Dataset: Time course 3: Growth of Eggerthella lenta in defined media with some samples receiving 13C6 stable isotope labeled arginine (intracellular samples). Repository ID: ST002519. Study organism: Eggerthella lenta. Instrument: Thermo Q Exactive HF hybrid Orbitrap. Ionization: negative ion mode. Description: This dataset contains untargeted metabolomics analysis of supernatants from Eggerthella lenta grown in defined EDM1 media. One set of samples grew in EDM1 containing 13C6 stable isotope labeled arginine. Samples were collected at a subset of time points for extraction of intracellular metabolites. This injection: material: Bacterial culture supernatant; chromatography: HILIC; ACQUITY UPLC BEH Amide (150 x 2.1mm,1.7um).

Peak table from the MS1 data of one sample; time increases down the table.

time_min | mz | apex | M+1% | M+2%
1.96 | 187.9351 | 9.3e3 | - | -
1.96 | 132.8397 | 7.9e3 | - | -
1.97 | 376.8126 | 2.0e4 | - | -
1.97 | 326.9036 | 1.0e4 | - | -
1.97 | 163.8821 | 9.7e3 | - | -
1.97 | 108.0455 | 7.5e3 | - | -
1.99 | 124.9550 | 2.6e4 | - | -
1.99 | 212.1343 | 2.5e4 | - | -
1.99 | 146.9416 | 2.3e4 | - | -
1.99 | 231.8707 | 2.2e4 | - | -
1.99 | 110.9758 | 2.1e4 | - | -
1.99 | 187.9100 | 1.5e4 | - | -
1.99 | 224.9153 | 1.1e4 | - | -
1.99 | 118.9266 | 1.1e4 | - | -
1.99 | 91.0302 | 9.2e3 | - | -
1.99 | 103.0401 | 8.6e3 | - | -
2.00 | 61.9796 | 6.0e4 | - | -
2.00 | 190.9788 | 3.3e4 | - | -
2.00 | 113.0086 | 2.1e4 | - | -
2.00 | 199.8052 | 7.6e3 | - | -
2.03 | 91.0201 | 4.9e4 | - | -
2.03 | 214.9399 | 4.8e4 | - | -
2.03 | 256.8934 | 2.0e4 | - | -
2.03 | 214.8897 | 1.8e4 | - | -
2.03 | 169.8876 | 1.3e4 | - | -
2.03 | 186.1138 | 1.2e4 | - | -
2.03 | 352.8531 | 1.1e4 | - | -
2.03 | 425.8141 | 9.7e3 | - | -
2.04 | 145.0507 | 6.3e4 | - | -
2.04 | 294.1794 | 1.2e4 | - | -
2.05 | 188.8947 | 3.8e4 | - | -
2.05 | 216.9361 | 1.6e4 | - | -
2.05 | 210.8675 | 1.4e4 | - | -
2.05 | 290.9008 | 1.2e4 | - | -
2.06 | 269.9067 | 2.1e4 | - | -
2.06 | 319.8891 | 1.6e4 | - | -
2.06 | 243.9696 | 1.4e4 | - | -
2.06 | 165.9090 | 8.3e3 | - | -
2.06 | 296.8922 | 7.1e3 | - | -
2.07 | 60.4751 | 8.3e4 | - | -
2.07 | 60.4761 | 6.4e4 | - | -
2.07 | 370.8393 | 5.7e4 | - | -
2.07 | 244.8969 | 5.6e4 | - | -
2.07 | 309.8603 | 5.1e4 | - | -
2.07 | 383.8480 | 4.0e4 | - | -
2.07 | 124.8911 | 3.5e4 | - | -
2.07 | 263.9198 | 3.0e4 | - | -
2.07 | 161.9137 | 2.6e4 | - | -
2.07 | 294.8967 | 2.3e4 | - | -
2.07 | 314.8178 | 2.3e4 | - | -
2.07 | 243.8302 | 2.1e4 | - | -
2.07 | 219.9300 | 2.1e4 | - | -
2.07 | 232.8589 | 1.9e4 | - | -
2.07 | 343.8368 | 1.9e4 | - | -
2.07 | 221.8746 | 1.8e4 | - | -
2.07 | 501.7819 | 1.8e4 | - | -
2.07 | 60.9753 | 1.7e4 | - | -
2.07 | 216.8207 | 1.6e4 | - | -
2.07 | 60.9762 | 1.4e4 | - | -
2.07 | 385.8465 | 1.3e4 | - | -
2.07 | 326.8466 | 1.1e4 | - | -
2.07 | 120.8988 | 1.1e4 | - | -
2.07 | 226.8243 | 1.1e4 | - | -
2.07 | 224.9023 | 1.0e4 | - | -
2.07 | 124.9840 | 9.8e3 | - | -
2.07 | 74.0248 | 9.7e3 | - | -
2.07 | 389.7986 | 9.3e3 | - | -
2.07 | 125.0356 | 8.8e3 | - | -
2.08 | 149.9128 | 7.1e4 | - | -
2.08 | 193.9107 | 4.8e4 | - | -
2.08 | 341.8362 | 4.6e4 | - | -
2.08 | 68.0142 | 3.9e4 | - | -
2.08 | 190.8788 | 3.6e4 | - | -
2.08 | 212.0172 | 2.8e4 | - | -
2.08 | 336.8791 | 2.4e4 | - | -
2.08 | 246.8952 | 2.2e4 | - | -
2.08 | 273.8836 | 2.0e4 | - | -
2.08 | 265.9116 | 1.7e4 | - | -
2.08 | 358.8265 | 1.6e4 | - | -
2.08 | 243.8278 | 1.5e4 | - | -
2.08 | 259.8777 | 1.4e4 | - | -
2.08 | 247.8992 | 1.4e4 | - | -
2.08 | 118.9266 | 1.4e4 | - | -
2.08 | 229.9008 | 1.3e4 | - | -
2.08 | 360.8109 | 1.2e4 | - | -
2.08 | 307.8455 | 1.2e4 | - | -
2.08 | 234.8560 | 1.2e4 | - | -
2.08 | 184.9023 | 1.1e4 | - | -
2.08 | 311.8575 | 1.1e4 | - | -
2.08 | 286.8971 | 1.0e4 | - | -
2.08 | 225.9102 | 9.3e3 | - | -
2.08 | 119.0251 | 8.9e3 | - | -
2.08 | 61.4742 | 7.5e3 | - | -
2.10 | 166.8917 | 2.7e4 | - | -
2.10 | 216.8173 | 1.5e4 | - | -
2.10 | 249.8489 | 1.2e4 | - | -
2.10 | 188.9041 | 1.1e4 | - | -
2.10 | 251.8459 | 1.1e4 | - | -
2.10 | 223.8724 | 9.7e3 | - | -
2.10 | 294.8671 | 9.6e3 | - | -
